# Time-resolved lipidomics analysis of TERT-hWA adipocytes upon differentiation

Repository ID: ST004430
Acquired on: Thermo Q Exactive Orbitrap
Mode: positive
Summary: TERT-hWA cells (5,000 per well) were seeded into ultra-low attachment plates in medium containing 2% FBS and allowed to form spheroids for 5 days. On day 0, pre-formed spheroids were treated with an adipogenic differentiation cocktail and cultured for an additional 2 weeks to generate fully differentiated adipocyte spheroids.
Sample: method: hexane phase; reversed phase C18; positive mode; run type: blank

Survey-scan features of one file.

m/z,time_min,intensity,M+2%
414.817,33.45,1.0e4,-
316.176,33.45,8.6e3,-
406.899,33.45,7.5e3,-
702.745,33.45,7.3e3,-
464.875,33.49,9.4e3,-
640.713,33.49,6.2e3,-
326.986,33.54,1.6e4,-
622.784,33.54,1.2e4,-
341.978,33.54,8.9e3,-
606.806,33.54,8.4e3,-
384.297,33.54,7.5e3,-
392.266,33.54,6.1e3,-
381.899,33.58,1.8e4,-
538.819,33.58,9.0e3,-
376.234,33.58,8.6e3,-
307.955,33.63,1.5e4,-
491.812,33.63,1.2e4,-
313.911,33.63,8.3e3,-
351.987,33.63,7.9e3,-
254.176,33.68,8.7e3,-
266.233,33.68,7.5e3,-
280.994,33.68,6.0e3,-
348.837,33.72,8.6e3,-
366.250,33.72,7.6e3,-
424.365,33.72,7.0e3,-
436.879,33.77,1.8e4,-
403.833,33.77,1.3e4,-
376.821,33.77,1.3e4,-
370.916,33.77,1.2e4,-
496.770,33.77,1.1e4,-
257.933,33.77,8.8e3,-
484.895,33.77,8.5e3,-
311.974,33.77,8.5e3,-
341.905,33.77,8.2e3,-
394.354,33.77,6.4e3,-
341.862,33.81,9.4e3,-
408.978,33.81,7.6e3,-
628.739,33.81,6.8e3,-
305.994,33.86,9.2e3,-
298.064,33.86,8.7e3,-
472.922,33.86,8.3e3,-
447.284,33.86,7.5e3,-
389.168,33.86,7.4e3,-
538.164,33.90,9.9e3,-
315.273,33.90,9.0e3,-
582.743,33.90,7.5e3,-
587.368,33.95,1.1e4,-
463.891,33.95,9.9e3,-
554.796,33.95,9.4e3,-
433.821,33.95,8.7e3,-
690.771,33.95,7.7e3,-
320.951,33.95,7.0e3,-
562.717,34.00,1.4e4,-
514.755,34.00,9.3e3,-
436.759,34.00,8.7e3,-
370.819,34.00,8.3e3,-
265.181,34.00,6.8e3,-
565.354,34.04,1.1e4,-
348.920,34.04,9.7e3,-
366.249,34.04,8.7e3,-
521.328,34.09,1.2e4,-
500.726,34.09,8.3e3,-
268.192,34.13,8.5e3,-
432.239,34.13,8.3e3,-
376.234,34.13,8.2e3,-
350.327,34.13,7.8e3,-
410.951,34.18,1.1e4,-
344.208,34.18,9.0e3,-
462.882,34.18,8.9e3,-
492.863,34.18,8.0e3,-
278.233,34.18,6.8e3,-
432.880,34.22,8.5e3,-
276.145,34.27,9.9e3,-
616.827,34.27,8.7e3,-
271.116,34.27,7.4e3,-
406.245,34.32,9.4e3,-
347.899,34.32,9.1e3,-
296.186,34.32,7.8e3,-
328.213,34.36,9.0e3,-
267.232,34.45,8.9e3,-
254.176,34.50,7.5e3,-
513.323,34.54,1.2e4,-
274.238,34.54,7.8e3,-
344.207,34.72,8.6e3,-
286.166,34.77,1.1e4,-
315.179,34.81,7.1e3,-
